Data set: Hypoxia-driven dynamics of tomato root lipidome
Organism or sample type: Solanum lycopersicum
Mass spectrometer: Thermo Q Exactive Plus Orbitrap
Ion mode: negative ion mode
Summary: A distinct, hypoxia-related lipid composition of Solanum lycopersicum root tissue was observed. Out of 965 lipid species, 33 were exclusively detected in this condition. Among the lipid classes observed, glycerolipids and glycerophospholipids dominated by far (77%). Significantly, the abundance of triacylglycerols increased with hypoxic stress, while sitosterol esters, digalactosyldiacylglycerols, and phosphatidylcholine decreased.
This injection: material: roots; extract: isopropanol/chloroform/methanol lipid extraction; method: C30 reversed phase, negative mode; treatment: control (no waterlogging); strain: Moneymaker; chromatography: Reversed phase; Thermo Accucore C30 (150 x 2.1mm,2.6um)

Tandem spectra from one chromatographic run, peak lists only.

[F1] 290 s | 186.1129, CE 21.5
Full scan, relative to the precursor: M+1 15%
186.113 100
125.096 70
158.892 6
142.898 4
99.924 3
141.904 3
97.914 3

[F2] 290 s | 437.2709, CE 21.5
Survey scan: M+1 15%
437.265 100
283.264 7
152.985 5
112.984 2
353.212 1
163.033 1
343.966 1
133.016 1
68.920 1

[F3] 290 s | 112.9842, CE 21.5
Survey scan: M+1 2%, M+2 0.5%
68.994 100
112.984 11

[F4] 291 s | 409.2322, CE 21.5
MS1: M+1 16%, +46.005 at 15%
163.033 100
71.004 7
409.230 5

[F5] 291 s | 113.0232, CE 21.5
68.994 100

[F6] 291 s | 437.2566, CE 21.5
283.264 100
152.985 45
112.984 16
411.442 6

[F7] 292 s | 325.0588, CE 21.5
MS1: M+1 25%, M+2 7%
325.059 100
162.025 28
163.032 16
175.865 2
199.851 2
307.222 2
161.018 1
158.016 1
174.107 1
77.001 1
206.118 1

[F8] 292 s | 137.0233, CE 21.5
93.033 100
137.023 95
99.924 5

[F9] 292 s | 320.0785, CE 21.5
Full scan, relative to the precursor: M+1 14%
222.005 100
160.841 93
320.079 86
225.798 71
278.068 64
179.994 36
243.809 24
170.832 16
134.006 10
153.867 9
275.787 8
261.775 8
225.885 7
259.227 5
244.814 5
171.833 5
162.838 5
108.890 5

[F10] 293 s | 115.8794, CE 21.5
99.924 100
115.878 8

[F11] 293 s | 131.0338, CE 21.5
113.925 100
99.924 33
87.044 31
85.064 15
131.034 10
98.938 6
99.918 5
113.023 5
94.061 4

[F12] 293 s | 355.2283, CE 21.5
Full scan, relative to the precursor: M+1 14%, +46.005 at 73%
355.227 100
69.025 92
337.217 58
340.206 28
69.021 22
298.157 21
99.924 17
100.925 12
337.254 8
179.107 7
168.168 5
188.979 4
304.178 4
54.059 4
55.994 4
